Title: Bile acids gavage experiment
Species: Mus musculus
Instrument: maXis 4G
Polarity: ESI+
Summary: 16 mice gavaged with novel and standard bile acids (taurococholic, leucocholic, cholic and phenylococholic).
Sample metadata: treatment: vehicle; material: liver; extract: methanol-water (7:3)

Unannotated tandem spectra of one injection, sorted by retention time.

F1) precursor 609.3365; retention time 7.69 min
| M/Z | INTENSITY |
| ---: | ---: |
| 135.003 | 52 |
| 140.067 | 38 |
| 181.086 | 36 |
| 197.073 | 39 |
| 236.141 | 41 |
| 247.023 | 46 |
| 264.163 | 44 |
| 284.105 | 38 |
| 302.802 | 43 |
| 303.034 | 48 |
| 480.286 | 36 |
| 609.335 | 1000 |

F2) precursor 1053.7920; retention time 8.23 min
| M/Z | INTENSITY |
| ---: | ---: |
| 225.221 | 23 |
| 313.158 | 22 |
| 373.210 | 121 |
| 463.214 | 22 |
| 540.477 | 23 |
| 542.491 | 23 |
| 666.485 | 161 |
| 667.484 | 74 |
| 723.431 | 44 |
| 724.438 | 24 |
| 725.554 | 1000 |
| 726.448 | 42 |
| 726.557 | 597 |
| 727.562 | 120 |
| 728.574 | 32 |

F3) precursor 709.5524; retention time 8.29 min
| M/Z | INTENSITY |
| ---: | ---: |
| 123.046 | 67 |
| 123.087 | 67 |
| 124.995 | 94 |
| 133.085 | 78 |
| 177.122 | 102 |
| 184.071 | 100 |
| 185.078 | 94 |
| 186.076 | 176 |
| 187.097 | 69 |
| 193.120 | 73 |
| 263.180 | 67 |
| 349.227 | 115 |
| 351.230 | 248 |
| 353.262 | 465 |
| 354.267 | 118 |
| 373.208 | 84 |
| 379.280 | 1000 |
| 380.290 | 333 |

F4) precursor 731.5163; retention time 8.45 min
| M/Z | INTENSITY |
| ---: | ---: |
| 86.096 | 36 |
| 123.043 | 39 |
| 184.074 | 1000 |
| 185.077 | 115 |
| 191.129 | 27 |
| 197.080 | 21 |
| 213.112 | 22 |
| 221.135 | 27 |
| 244.159 | 23 |
| 251.135 | 25 |
| 253.137 | 23 |
| 375.174 | 25 |
| 375.230 | 216 |
| 376.240 | 49 |
| 378.299 | 34 |
| 379.282 | 741 |
| 380.284 | 22 |
| 589.637 | 22 |

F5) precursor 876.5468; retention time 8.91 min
| M/Z | INTENSITY |
| ---: | ---: |
| 86.098 | 207 |
| 111.084 | 80 |
| 117.085 | 64 |
| 132.982 | 68 |
| 133.088 | 72 |
| 146.983 | 465 |
| 149.136 | 66 |
| 191.135 | 98 |
| 671.512 | 93 |
| 690.500 | 82 |
| 693.479 | 850 |
| 694.487 | 386 |
| 695.506 | 137 |
| 810.586 | 65 |
| 817.472 | 978 |
| 818.481 | 370 |
| 819.488 | 156 |
| 876.543 | 1000 |

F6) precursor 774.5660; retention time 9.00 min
| M/Z | INTENSITY |
| ---: | ---: |
| 89.061 | 63 |
| 100.111 | 44 |
| 101.057 | 69 |
| 101.099 | 81 |
| 129.091 | 45 |
| 133.088 | 116 |
| 146.987 | 66 |
| 147.094 | 75 |
| 168.041 | 63 |
| 179.105 | 47 |
| 184.073 | 1000 |
| 185.077 | 109 |
| 205.117 | 52 |
| 205.142 | 75 |
| 293.215 | 45 |
| 593.455 | 56 |
| 595.473 | 62 |
| 774.563 | 60 |

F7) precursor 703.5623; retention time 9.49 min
| M/Z | INTENSITY |
| ---: | ---: |
| 95.087 | 37 |
| 133.086 | 72 |
| 145.121 | 32 |
| 148.121 | 38 |
| 184.072 | 1000 |
| 234.160 | 37 |
| 255.115 | 30 |
| 267.161 | 56 |
| 317.199 | 30 |
| 329.198 | 37 |
| 333.200 | 63 |
| 335.216 | 156 |
| 336.221 | 102 |
| 362.893 | 33 |
| 369.343 | 36 |
| 459.439 | 30 |
| 701.561 | 84 |
| 703.568 | 114 |

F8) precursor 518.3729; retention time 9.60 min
| M/Z | INTENSITY |
| ---: | ---: |
| 119.086 | 32 |
| 135.003 | 128 |
| 136.005 | 39 |
| 166.060 | 32 |
| 167.077 | 33 |
| 184.892 | 44 |
| 249.065 | 78 |
| 305.130 | 382 |
| 306.128 | 96 |
| 315.025 | 35 |
| 361.191 | 1000 |
| 362.188 | 149 |
| 402.215 | 32 |
| 417.249 | 311 |
| 418.258 | 61 |
| 473.312 | 44 |
| 474.329 | 34 |
| 515.401 | 37 |

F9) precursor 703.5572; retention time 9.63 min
| M/Z | INTENSITY |
| ---: | ---: |
| 161.114 | 65 |
| 177.107 | 82 |
| 183.068 | 67 |
| 184.072 | 1000 |
| 185.073 | 65 |
| 226.949 | 91 |
| 236.947 | 60 |
| 258.910 | 58 |
| 299.125 | 59 |
| 311.145 | 94 |
| 329.165 | 91 |
| 333.197 | 62 |
| 335.216 | 484 |
| 336.223 | 66 |
| 349.266 | 61 |
| 362.925 | 77 |
| 701.556 | 59 |
| 703.558 | 176 |

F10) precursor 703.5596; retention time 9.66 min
| M/Z | INTENSITY |
| ---: | ---: |
| 89.062 | 57 |
| 98.937 | 32 |
| 131.067 | 28 |
| 134.094 | 36 |
| 135.000 | 42 |
| 158.965 | 51 |
| 183.992 | 28 |
| 184.073 | 1000 |
| 223.122 | 34 |
| 226.953 | 77 |
| 333.202 | 82 |
| 335.218 | 277 |
| 336.227 | 49 |
| 345.199 | 35 |
| 357.069 | 32 |
| 370.345 | 47 |
| 701.549 | 72 |
| 703.565 | 282 |

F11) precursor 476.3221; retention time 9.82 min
| M/Z | INTENSITY |
| ---: | ---: |
| 90.977 | 63 |
| 109.066 | 72 |
| 135.003 | 355 |
| 142.092 | 63 |
| 159.013 | 62 |
| 235.052 | 330 |
| 241.149 | 79 |
| 279.156 | 62 |
| 291.114 | 1000 |
| 292.081 | 72 |
| 292.129 | 64 |
| 347.175 | 511 |
| 348.183 | 234 |
| 349.183 | 74 |
| 403.251 | 122 |
| 404.232 | 83 |
| 459.340 | 63 |
| 473.350 | 77 |

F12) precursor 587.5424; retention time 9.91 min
| M/Z | INTENSITY |
| ---: | ---: |
| 101.072 | 58 |
| 135.003 | 282 |
| 155.109 | 64 |
| 164.080 | 58 |
| 177.167 | 51 |
| 197.072 | 59 |
| 200.950 | 54 |
| 236.980 | 52 |
| 244.976 | 70 |
| 269.108 | 62 |
| 270.972 | 52 |
| 305.161 | 53 |
| 315.005 | 104 |
| 325.159 | 51 |
| 411.253 | 54 |
| 521.288 | 72 |
| 531.261 | 55 |
| 587.544 | 1000 |

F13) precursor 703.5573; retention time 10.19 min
| M/Z | INTENSITY |
| ---: | ---: |
| 89.064 | 44 |
| 135.003 | 34 |
| 147.096 | 45 |
| 153.136 | 40 |
| 162.042 | 37 |
| 184.072 | 164 |
| 195.101 | 41 |
| 197.080 | 35 |
| 226.950 | 198 |
| 260.947 | 38 |
| 333.201 | 216 |
| 335.217 | 1000 |
| 336.219 | 122 |
| 362.917 | 67 |
| 369.353 | 73 |
| 370.348 | 34 |
| 701.553 | 184 |
| 703.557 | 489 |

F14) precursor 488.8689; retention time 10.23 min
| M/Z | INTENSITY |
| ---: | ---: |
| 95.053 | 64 |
| 101.061 | 63 |
| 137.060 | 54 |
| 144.097 | 59 |
| 151.113 | 56 |
| 161.014 | 60 |
| 200.946 | 60 |
| 213.107 | 59 |
| 213.959 | 55 |
| 216.919 | 253 |
| 217.048 | 55 |
| 226.950 | 256 |
| 270.970 | 62 |
| 285.918 | 59 |
| 309.174 | 76 |
| 309.277 | 1000 |
| 310.278 | 285 |
| 323.135 | 62 |

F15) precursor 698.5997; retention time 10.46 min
| M/Z | INTENSITY |
| ---: | ---: |
| 83.089 | 86 |
| 107.089 | 59 |
| 135.006 | 113 |
| 137.127 | 83 |
| 147.118 | 79 |
| 175.129 | 70 |
| 181.125 | 59 |
| 195.103 | 59 |
| 205.200 | 82 |
| 241.136 | 62 |
| 298.967 | 61 |
| 333.202 | 1000 |
| 334.195 | 108 |
| 339.031 | 61 |
| 369.352 | 287 |
| 370.349 | 129 |
| 439.277 | 60 |
| 449.283 | 63 |

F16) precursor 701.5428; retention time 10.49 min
| M/Z | INTENSITY |
| ---: | ---: |
| 109.101 | 34 |
| 111.115 | 43 |
| 135.004 | 70 |
| 135.117 | 48 |
| 153.095 | 38 |
| 158.966 | 34 |
| 161.132 | 62 |
| 226.948 | 67 |
| 243.207 | 29 |
| 253.140 | 29 |
| 258.219 | 32 |
| 264.280 | 33 |
| 333.202 | 1000 |
| 334.205 | 241 |
| 335.217 | 841 |
| 369.350 | 128 |
| 370.349 | 47 |
| 701.546 | 432 |

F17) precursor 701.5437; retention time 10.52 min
| M/Z | INTENSITY |
| ---: | ---: |
| 123.119 | 37 |
| 135.118 | 29 |
| 147.119 | 28 |
| 158.962 | 31 |
| 161.132 | 26 |
| 226.950 | 52 |
| 243.208 | 25 |
| 264.271 | 32 |
| 317.204 | 24 |
| 331.187 | 43 |
| 333.202 | 1000 |
| 334.203 | 226 |
| 335.216 | 509 |
| 336.219 | 84 |
| 369.351 | 102 |
| 370.354 | 36 |
| 371.350 | 39 |
| 701.543 | 390 |

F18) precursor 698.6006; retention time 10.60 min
| M/Z | INTENSITY |
| ---: | ---: |
| 134.998 | 25 |
| 147.112 | 54 |
| 161.129 | 65 |
| 175.149 | 38 |
| 189.165 | 57 |
| 209.080 | 31 |
| 217.198 | 25 |
| 226.949 | 28 |
| 229.195 | 26 |
| 243.212 | 41 |
| 255.111 | 25 |
| 259.235 | 41 |
| 312.288 | 24 |
| 333.200 | 1000 |
| 334.209 | 81 |
| 369.344 | 178 |
| 370.354 | 46 |
| 380.939 | 28 |

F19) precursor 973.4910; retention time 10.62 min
| M/Z | INTENSITY |
| ---: | ---: |
| 90.973 | 45 |
| 158.968 | 143 |
| 223.096 | 44 |
| 226.952 | 1000 |
| 255.160 | 44 |
| 293.071 | 52 |
| 293.138 | 44 |
| 294.938 | 120 |
| 295.155 | 131 |
| 311.159 | 65 |
| 321.146 | 48 |
| 325.025 | 48 |
| 329.157 | 43 |
| 366.943 | 48 |
| 439.205 | 49 |
| 701.551 | 83 |
| 702.559 | 60 |
| 704.580 | 59 |

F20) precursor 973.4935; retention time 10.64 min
| M/Z | INTENSITY |
| ---: | ---: |
| 101.055 | 63 |
| 158.959 | 139 |
| 195.103 | 64 |
| 226.920 | 76 |
| 226.952 | 1000 |
| 237.132 | 72 |
| 289.066 | 59 |
| 294.938 | 107 |
| 295.110 | 62 |
| 295.146 | 108 |
| 295.936 | 72 |
| 299.168 | 68 |
| 430.909 | 90 |
| 570.940 | 67 |
| 580.945 | 60 |
| 701.535 | 79 |
| 702.552 | 101 |
| 703.560 | 142 |

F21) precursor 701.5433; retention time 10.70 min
| M/Z | INTENSITY |
| ---: | ---: |
| 226.949 | 31 |
| 333.202 | 1000 |
| 334.206 | 206 |
| 335.216 | 166 |
| 336.219 | 31 |
| 701.544 | 395 |

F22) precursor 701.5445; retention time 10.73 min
| M/Z | INTENSITY |
| ---: | ---: |
| 147.120 | 22 |
| 149.135 | 20 |
| 226.951 | 29 |
| 333.202 | 1000 |
| 334.206 | 190 |
| 335.217 | 151 |
| 369.349 | 46 |
| 701.546 | 428 |

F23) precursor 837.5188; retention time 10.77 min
| M/Z | INTENSITY |
| ---: | ---: |
| 90.978 | 93 |
| 133.088 | 57 |
| 159.963 | 57 |
| 169.084 | 66 |
| 181.069 | 58 |
| 182.080 | 55 |
| 211.142 | 58 |
| 226.937 | 65 |
| 270.980 | 54 |
| 333.202 | 543 |
| 334.199 | 99 |
| 362.918 | 73 |
| 592.854 | 58 |
| 701.455 | 63 |
| 701.546 | 1000 |
| 702.548 | 727 |
| 703.547 | 349 |
| 704.560 | 91 |

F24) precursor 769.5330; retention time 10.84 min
| M/Z | INTENSITY |
| ---: | ---: |
| 90.977 | 70 |
| 121.106 | 43 |
| 123.043 | 65 |
| 216.924 | 39 |
| 226.949 | 73 |
| 267.115 | 44 |
| 287.137 | 38 |
| 294.937 | 54 |
| 333.200 | 898 |
| 334.202 | 169 |
| 335.223 | 60 |
| 389.239 | 38 |
| 511.414 | 40 |
| 701.547 | 1000 |
| 702.552 | 430 |
| 703.564 | 331 |
| 704.561 | 155 |
| 705.565 | 37 |

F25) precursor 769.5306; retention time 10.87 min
| M/Z | INTENSITY |
| ---: | ---: |
| 123.046 | 31 |
| 135.002 | 65 |
| 147.005 | 30 |
| 195.093 | 39 |
| 226.947 | 58 |
| 270.972 | 53 |
| 311.008 | 31 |
| 311.147 | 38 |
| 333.202 | 853 |
| 334.205 | 213 |
| 335.216 | 73 |
| 369.344 | 34 |
| 501.031 | 30 |
| 701.544 | 1000 |
| 702.548 | 469 |
| 703.555 | 284 |
| 704.556 | 152 |
| 705.552 | 30 |

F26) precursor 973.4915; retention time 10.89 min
| M/Z | INTENSITY |
| ---: | ---: |
| 119.002 | 27 |
| 134.084 | 22 |
| 158.964 | 35 |
| 179.004 | 21 |
| 226.951 | 1000 |
| 227.957 | 72 |
| 270.971 | 24 |
| 294.939 | 146 |
| 295.154 | 45 |
| 297.162 | 42 |
| 311.154 | 22 |
| 401.261 | 25 |
| 425.278 | 24 |
| 493.259 | 22 |
| 579.277 | 24 |
| 701.540 | 112 |
| 702.538 | 72 |
| 703.559 | 37 |

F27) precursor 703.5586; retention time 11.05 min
| M/Z | INTENSITY |
| ---: | ---: |
| 226.941 | 30 |
| 333.201 | 1000 |
| 334.206 | 197 |
| 335.215 | 839 |
| 336.220 | 141 |
| 337.221 | 26 |
| 701.468 | 24 |
| 701.544 | 558 |
| 703.558 | 690 |

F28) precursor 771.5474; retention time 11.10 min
| M/Z | INTENSITY |
| ---: | ---: |
| 137.057 | 66 |
| 158.960 | 58 |
| 163.067 | 56 |
| 226.946 | 139 |
| 333.201 | 276 |
| 334.199 | 174 |
| 335.217 | 384 |
| 336.216 | 53 |
| 353.202 | 73 |
| 383.169 | 81 |
| 398.897 | 61 |
| 413.182 | 78 |
| 515.476 | 58 |
| 701.552 | 513 |
| 702.545 | 253 |
| 703.563 | 1000 |
| 704.557 | 241 |
| 705.554 | 74 |

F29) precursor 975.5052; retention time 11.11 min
| M/Z | INTENSITY |
| ---: | ---: |
| 123.043 | 80 |
| 131.072 | 83 |
| 158.963 | 138 |
| 189.001 | 66 |
| 190.898 | 73 |
| 216.920 | 161 |
| 226.948 | 1000 |
| 293.159 | 93 |
| 294.935 | 146 |
| 295.148 | 71 |
| 298.972 | 96 |
| 309.161 | 66 |
| 313.161 | 101 |
| 411.023 | 67 |
| 701.542 | 116 |
| 702.552 | 125 |
| 703.568 | 228 |
| 704.565 | 67 |

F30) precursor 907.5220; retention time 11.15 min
| M/Z | INTENSITY |
| ---: | ---: |
| 90.982 | 34 |
| 158.963 | 434 |
| 177.110 | 35 |
| 197.070 | 55 |
| 219.060 | 36 |
| 226.948 | 1000 |
| 235.084 | 31 |
| 245.067 | 31 |
| 249.143 | 31 |
| 461.166 | 30 |
| 473.368 | 31 |
| 701.554 | 44 |
| 703.542 | 140 |
| 704.558 | 47 |
| 907.513 | 46 |

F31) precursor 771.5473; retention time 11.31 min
| M/Z | INTENSITY |
| ---: | ---: |
| 175.032 | 53 |
| 195.100 | 57 |
| 226.953 | 91 |
| 293.134 | 66 |
| 333.204 | 238 |
| 335.219 | 565 |
| 336.222 | 56 |
| 357.199 | 50 |
| 623.288 | 50 |
| 643.536 | 52 |
| 644.512 | 55 |
| 701.538 | 136 |
| 702.566 | 104 |
| 703.560 | 1000 |
| 704.479 | 55 |
| 704.560 | 559 |
| 705.568 | 155 |
| 706.583 | 69 |

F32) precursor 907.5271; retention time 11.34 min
| M/Z | INTENSITY |
| ---: | ---: |
| 90.980 | 126 |
| 157.091 | 52 |
| 158.962 | 659 |
| 195.092 | 48 |
| 216.925 | 66 |
| 226.949 | 1000 |
| 227.951 | 190 |
| 232.122 | 48 |
| 243.942 | 54 |
| 284.119 | 53 |
| 295.159 | 51 |
| 312.038 | 48 |
| 564.331 | 48 |
| 579.297 | 50 |
| 669.395 | 49 |
| 703.576 | 92 |
| 704.551 | 88 |

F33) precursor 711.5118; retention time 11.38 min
| M/Z | INTENSITY |
| ---: | ---: |
| 90.978 | 124 |
| 195.063 | 72 |
| 235.132 | 81 |
| 237.105 | 88 |
| 339.292 | 151 |
| 361.271 | 107 |
| 367.181 | 76 |
| 381.154 | 76 |
| 397.217 | 69 |
| 398.183 | 89 |
| 551.335 | 107 |
| 552.333 | 83 |
| 607.387 | 152 |
| 608.393 | 90 |
| 643.523 | 1000 |
| 644.521 | 788 |
| 645.534 | 89 |
| 663.454 | 110 |

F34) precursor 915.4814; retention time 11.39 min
| M/Z | INTENSITY |
| ---: | ---: |
| 90.978 | 148 |
| 130.968 | 58 |
| 158.962 | 139 |
| 175.001 | 73 |
| 197.075 | 52 |
| 226.949 | 1000 |
| 237.070 | 59 |
| 276.118 | 55 |
| 291.070 | 60 |
| 294.932 | 81 |
| 297.973 | 53 |
| 298.972 | 57 |
| 325.207 | 55 |
| 343.172 | 61 |
| 392.240 | 64 |
| 498.238 | 71 |
| 869.728 | 59 |

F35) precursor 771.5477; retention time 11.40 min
| M/Z | INTENSITY |
| ---: | ---: |
| 158.964 | 153 |
| 226.951 | 62 |
| 295.192 | 59 |
| 323.157 | 54 |
| 325.161 | 59 |
| 333.193 | 61 |
| 335.217 | 490 |
| 336.228 | 160 |
| 362.913 | 120 |
| 417.091 | 54 |
| 643.522 | 67 |
| 644.449 | 54 |
| 701.546 | 75 |
| 702.541 | 77 |
| 703.561 | 1000 |
| 704.558 | 441 |
| 705.567 | 108 |
| 769.665 | 69 |

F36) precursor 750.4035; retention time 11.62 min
| M/Z | INTENSITY |
| ---: | ---: |
| 181.088 | 52 |
| 203.186 | 52 |
| 213.105 | 51 |
| 226.958 | 52 |
| 239.001 | 65 |
| 256.130 | 69 |
| 270.979 | 90 |
| 293.133 | 69 |
| 311.153 | 53 |
| 367.123 | 50 |
| 421.225 | 65 |
| 437.203 | 49 |
| 617.510 | 85 |
| 709.377 | 1000 |
| 710.369 | 393 |
| 711.377 | 461 |
| 712.376 | 105 |
| 748.399 | 63 |

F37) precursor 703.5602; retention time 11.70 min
| M/Z | INTENSITY |
| ---: | ---: |
| 95.087 | 49 |
| 123.040 | 55 |
| 132.988 | 35 |
| 143.045 | 34 |
| 147.004 | 32 |
| 155.065 | 32 |
| 226.950 | 241 |
| 228.953 | 34 |
| 315.202 | 50 |
| 333.202 | 740 |
| 334.204 | 114 |
| 335.217 | 1000 |
| 336.219 | 196 |
| 361.136 | 33 |
| 369.347 | 51 |
| 701.448 | 43 |
| 701.538 | 337 |
| 703.563 | 478 |

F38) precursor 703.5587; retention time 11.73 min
| M/Z | INTENSITY |
| ---: | ---: |
| 125.134 | 42 |
| 135.000 | 56 |
| 158.959 | 77 |
| 177.089 | 46 |
| 226.949 | 289 |
| 231.059 | 45 |
| 239.086 | 46 |
| 246.028 | 43 |
| 267.152 | 42 |
| 295.158 | 53 |
| 315.190 | 110 |
| 333.201 | 1000 |
| 334.201 | 255 |
| 335.215 | 971 |
| 336.220 | 132 |
| 362.948 | 42 |
| 701.550 | 500 |
| 703.557 | 640 |

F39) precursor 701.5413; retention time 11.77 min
| M/Z | INTENSITY |
| ---: | ---: |
| 135.080 | 30 |
| 175.034 | 30 |
| 175.152 | 34 |
| 195.098 | 69 |
| 223.087 | 43 |
| 226.949 | 104 |
| 237.108 | 34 |
| 255.112 | 47 |
| 257.216 | 35 |
| 265.120 | 43 |
| 315.187 | 64 |
| 331.187 | 31 |
| 333.202 | 1000 |
| 334.204 | 186 |
| 335.215 | 575 |
| 369.357 | 42 |
| 699.603 | 31 |
| 701.546 | 377 |

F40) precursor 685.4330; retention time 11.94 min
| M/Z | INTENSITY |
| ---: | ---: |
| 109.098 | 60 |
| 112.093 | 67 |
| 113.057 | 54 |
| 158.968 | 69 |
| 165.047 | 85 |
| 176.069 | 229 |
| 178.094 | 59 |
| 193.076 | 87 |
| 211.123 | 64 |
| 226.951 | 117 |
| 238.116 | 85 |
| 267.119 | 151 |
| 275.167 | 57 |
| 287.106 | 63 |
| 315.193 | 55 |
| 410.190 | 80 |
| 496.265 | 82 |
| 685.429 | 1000 |

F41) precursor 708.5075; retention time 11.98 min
| M/Z | INTENSITY |
| ---: | ---: |
| 158.968 | 52 |
| 421.211 | 45 |
| 439.207 | 79 |
| 495.224 | 80 |
| 495.263 | 470 |
| 496.264 | 159 |
| 497.269 | 74 |
| 551.328 | 1000 |
| 552.330 | 334 |
| 553.327 | 75 |
| 607.386 | 676 |
| 608.390 | 311 |
| 639.500 | 53 |
| 640.498 | 44 |
| 663.447 | 564 |
| 664.454 | 223 |
| 665.467 | 42 |
| 705.565 | 54 |

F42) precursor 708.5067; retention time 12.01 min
| M/Z | INTENSITY |
| ---: | ---: |
| 123.051 | 25 |
| 226.943 | 24 |
| 237.104 | 37 |
| 336.227 | 23 |
| 437.200 | 32 |
| 439.192 | 73 |
| 440.213 | 34 |
| 495.261 | 674 |
| 496.265 | 219 |
| 551.326 | 1000 |
| 552.326 | 391 |
| 553.325 | 76 |
| 607.387 | 849 |
| 608.391 | 290 |
| 609.400 | 102 |
| 663.448 | 585 |
| 664.455 | 206 |
| 665.461 | 94 |

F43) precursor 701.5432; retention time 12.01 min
| M/Z | INTENSITY |
| ---: | ---: |
| 161.131 | 39 |
| 195.100 | 22 |
| 226.952 | 71 |
| 315.182 | 37 |
| 333.201 | 1000 |
| 334.204 | 210 |
| 335.215 | 86 |
| 701.543 | 550 |

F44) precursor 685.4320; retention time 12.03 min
| M/Z | INTENSITY |
| ---: | ---: |
| 496.261 | 7 |
| 685.432 | 1000 |

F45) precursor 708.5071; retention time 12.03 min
| M/Z | INTENSITY |
| ---: | ---: |
| 439.202 | 68 |
| 495.262 | 605 |
| 496.267 | 180 |
| 497.259 | 21 |
| 551.326 | 1000 |
| 552.331 | 343 |
| 553.339 | 55 |
| 607.387 | 896 |
| 608.392 | 393 |
| 609.394 | 66 |
| 663.451 | 598 |
| 664.450 | 326 |
| 665.455 | 59 |
| 708.517 | 23 |

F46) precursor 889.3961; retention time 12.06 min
| M/Z | INTENSITY |
| ---: | ---: |
| 90.978 | 240 |
| 158.965 | 230 |
| 197.069 | 53 |
| 207.028 | 54 |
| 217.099 | 56 |
| 225.017 | 53 |
| 225.165 | 78 |
| 226.227 | 61 |
| 226.949 | 1000 |
| 267.127 | 61 |
| 405.233 | 60 |
| 431.263 | 54 |
| 515.233 | 52 |
| 685.442 | 151 |
| 686.443 | 72 |

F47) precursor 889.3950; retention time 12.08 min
| M/Z | INTENSITY |
| ---: | ---: |
| 135.002 | 104 |
| 141.104 | 57 |
| 158.965 | 373 |
| 183.058 | 64 |
| 224.133 | 63 |
| 226.913 | 75 |
| 226.949 | 1000 |
| 227.085 | 69 |
| 229.067 | 70 |
| 288.089 | 68 |
| 306.123 | 63 |
| 327.144 | 58 |
| 378.968 | 53 |
| 451.228 | 57 |
| 453.477 | 55 |
| 685.430 | 97 |
| 686.445 | 125 |
| 887.733 | 69 |

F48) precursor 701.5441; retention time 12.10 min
| M/Z | INTENSITY |
| ---: | ---: |
| 315.194 | 24 |
| 333.202 | 1000 |
| 334.203 | 170 |
| 335.212 | 64 |
| 701.546 | 537 |

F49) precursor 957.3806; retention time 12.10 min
| M/Z | INTENSITY |
| ---: | ---: |
| 158.966 | 108 |
| 213.110 | 73 |
| 221.118 | 60 |
| 226.951 | 1000 |
| 235.096 | 63 |
| 291.191 | 144 |
| 292.189 | 77 |
| 293.132 | 195 |
| 293.174 | 82 |
| 294.171 | 81 |
| 294.936 | 95 |
| 295.149 | 761 |
| 296.152 | 187 |
| 297.100 | 118 |
| 460.918 | 64 |
| 548.281 | 69 |
| 685.422 | 101 |
| 686.422 | 76 |

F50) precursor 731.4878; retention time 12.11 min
| M/Z | INTENSITY |
| ---: | ---: |
| 135.004 | 71 |
| 184.071 | 101 |
| 193.051 | 46 |
| 211.242 | 55 |
| 226.951 | 77 |
| 337.196 | 51 |
| 359.212 | 55 |
| 414.171 | 49 |
| 460.330 | 57 |
| 613.525 | 57 |
| 685.435 | 46 |
| 686.437 | 576 |
| 686.686 | 47 |
| 687.438 | 1000 |
| 688.379 | 48 |
| 688.453 | 138 |
| 689.439 | 66 |

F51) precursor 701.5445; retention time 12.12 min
| M/Z | INTENSITY |
| ---: | ---: |
| 226.949 | 22 |
| 333.201 | 1000 |
| 334.205 | 153 |
| 335.212 | 49 |
| 701.545 | 552 |

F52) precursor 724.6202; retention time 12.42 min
| M/Z | INTENSITY |
| ---: | ---: |
| 123.041 | 84 |
| 137.054 | 65 |
| 158.960 | 50 |
| 161.135 | 64 |
| 177.094 | 60 |
| 197.065 | 49 |
| 205.048 | 51 |
| 323.152 | 60 |
| 359.217 | 49 |
| 361.219 | 50 |
| 367.175 | 48 |
| 373.207 | 55 |
| 381.202 | 50 |
| 399.193 | 57 |
| 413.100 | 49 |
| 685.438 | 1000 |
| 686.441 | 345 |
| 687.442 | 131 |

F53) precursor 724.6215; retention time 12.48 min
| M/Z | INTENSITY |
| ---: | ---: |
| 125.029 | 110 |
| 159.970 | 61 |
| 205.203 | 66 |
| 221.071 | 68 |
| 227.958 | 79 |
| 237.107 | 58 |
| 244.142 | 68 |
| 250.106 | 63 |
| 314.162 | 60 |
| 327.123 | 67 |
| 342.992 | 61 |
| 369.349 | 170 |
| 379.204 | 63 |
| 589.459 | 78 |
| 592.351 | 64 |
| 685.434 | 1000 |
| 686.434 | 224 |
| 687.443 | 98 |

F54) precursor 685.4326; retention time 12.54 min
| M/Z | INTENSITY |
| ---: | ---: |
| 90.978 | 38 |
| 103.014 | 64 |
| 109.103 | 43 |
| 123.043 | 49 |
| 135.005 | 107 |
| 148.930 | 40 |
| 194.090 | 38 |
| 195.000 | 39 |
| 226.974 | 38 |
| 278.124 | 36 |
| 319.115 | 40 |
| 321.105 | 41 |
| 407.192 | 38 |
| 479.191 | 40 |
| 615.509 | 92 |
| 617.514 | 43 |
| 619.514 | 40 |
| 685.433 | 1000 |

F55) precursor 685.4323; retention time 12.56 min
| M/Z | INTENSITY |
| ---: | ---: |
| 123.042 | 132 |
| 135.000 | 92 |
| 163.075 | 64 |
| 189.055 | 76 |
| 223.092 | 89 |
| 226.948 | 71 |
| 253.139 | 57 |
| 255.132 | 57 |
| 272.178 | 57 |
| 312.982 | 62 |
| 327.133 | 69 |
| 399.156 | 62 |
| 469.149 | 58 |
| 549.162 | 61 |
| 615.438 | 62 |
| 615.494 | 112 |
| 615.551 | 61 |
| 685.436 | 1000 |

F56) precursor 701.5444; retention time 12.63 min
| M/Z | INTENSITY |
| ---: | ---: |
| 123.081 | 29 |
| 153.051 | 28 |
| 158.963 | 60 |
| 197.036 | 28 |
| 197.077 | 40 |
| 213.054 | 28 |
| 223.096 | 38 |
| 226.952 | 108 |
| 239.094 | 46 |
| 315.190 | 112 |
| 317.202 | 33 |
| 331.179 | 34 |
| 333.200 | 1000 |
| 334.199 | 116 |
| 335.211 | 59 |
| 407.225 | 32 |
| 563.462 | 28 |
| 701.546 | 470 |

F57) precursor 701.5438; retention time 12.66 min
| M/Z | INTENSITY |
| ---: | ---: |
| 135.003 | 91 |
| 158.965 | 77 |
| 179.070 | 60 |
| 197.072 | 37 |
| 226.950 | 201 |
| 236.133 | 36 |
| 289.135 | 36 |
| 313.127 | 38 |
| 315.185 | 79 |
| 327.128 | 46 |
| 333.200 | 1000 |
| 334.207 | 223 |
| 335.223 | 113 |
| 362.924 | 84 |
| 369.352 | 49 |
| 393.054 | 41 |
| 698.651 | 50 |
| 701.544 | 497 |

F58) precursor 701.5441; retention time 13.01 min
| M/Z | INTENSITY |
| ---: | ---: |
| 109.104 | 81 |
| 175.143 | 35 |
| 195.098 | 95 |
| 211.103 | 37 |
| 226.951 | 110 |
| 235.131 | 38 |
| 275.172 | 51 |
| 315.193 | 453 |
| 316.200 | 102 |
| 331.193 | 76 |
| 333.200 | 1000 |
| 334.208 | 209 |
| 335.220 | 117 |
| 345.240 | 36 |
| 369.347 | 33 |
| 430.910 | 43 |
| 683.545 | 70 |
| 701.543 | 831 |

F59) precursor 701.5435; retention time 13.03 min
| M/Z | INTENSITY |
| ---: | ---: |
| 135.004 | 53 |
| 137.131 | 33 |
| 138.058 | 26 |
| 195.095 | 40 |
| 223.067 | 28 |
| 226.951 | 132 |
| 249.105 | 27 |
| 315.195 | 244 |
| 316.194 | 68 |
| 317.199 | 28 |
| 331.192 | 25 |
| 333.201 | 1000 |
| 334.211 | 130 |
| 335.217 | 43 |
| 369.351 | 34 |
| 683.529 | 98 |
| 699.515 | 30 |
| 701.547 | 671 |

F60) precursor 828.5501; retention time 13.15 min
| M/Z | INTENSITY |
| ---: | ---: |
| 86.100 | 81 |
| 146.982 | 857 |
| 172.122 | 62 |
| 184.071 | 1000 |
| 185.078 | 85 |
| 200.945 | 66 |
| 226.947 | 127 |
| 623.499 | 206 |
| 625.505 | 60 |
| 642.497 | 61 |
| 645.484 | 986 |
| 646.489 | 425 |
| 647.493 | 175 |
| 769.476 | 715 |
| 770.478 | 181 |
| 825.465 | 69 |
| 825.526 | 75 |
| 828.545 | 770 |

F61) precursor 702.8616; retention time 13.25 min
| M/Z | INTENSITY |
| ---: | ---: |
| 158.963 | 138 |
| 184.072 | 45 |
| 200.950 | 44 |
| 226.950 | 1000 |
| 227.953 | 75 |
| 294.934 | 45 |
| 362.926 | 149 |
| 430.909 | 68 |

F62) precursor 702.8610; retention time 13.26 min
| M/Z | INTENSITY |
| ---: | ---: |
| 90.979 | 21 |
| 158.963 | 155 |
| 184.071 | 75 |
| 226.951 | 1000 |
| 227.953 | 41 |
| 228.957 | 23 |
| 291.909 | 21 |
| 294.938 | 25 |
| 362.924 | 194 |
| 430.910 | 61 |

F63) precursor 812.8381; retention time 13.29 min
| M/Z | INTENSITY |
| ---: | ---: |
| 146.982 | 231 |
| 158.961 | 135 |
| 184.072 | 1000 |
| 186.083 | 56 |
| 200.954 | 328 |
| 226.949 | 552 |
| 276.876 | 67 |
| 336.923 | 612 |
| 362.923 | 57 |
| 404.915 | 216 |
| 416.880 | 66 |
| 454.131 | 59 |
| 472.863 | 69 |
| 472.901 | 231 |
| 473.901 | 57 |
| 488.879 | 107 |
| 514.895 | 62 |
| 750.506 | 58 |

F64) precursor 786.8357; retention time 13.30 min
| M/Z | INTENSITY |
| ---: | ---: |
| 146.979 | 168 |
| 158.963 | 150 |
| 164.012 | 152 |
| 174.959 | 97 |
| 184.072 | 1000 |
| 185.077 | 69 |
| 186.074 | 86 |
| 226.950 | 528 |
| 284.919 | 80 |
| 310.924 | 232 |
| 328.894 | 51 |
| 378.910 | 182 |
| 446.898 | 150 |
| 462.887 | 52 |
| 514.877 | 59 |
| 650.864 | 66 |
| 730.788 | 51 |
| 771.768 | 49 |
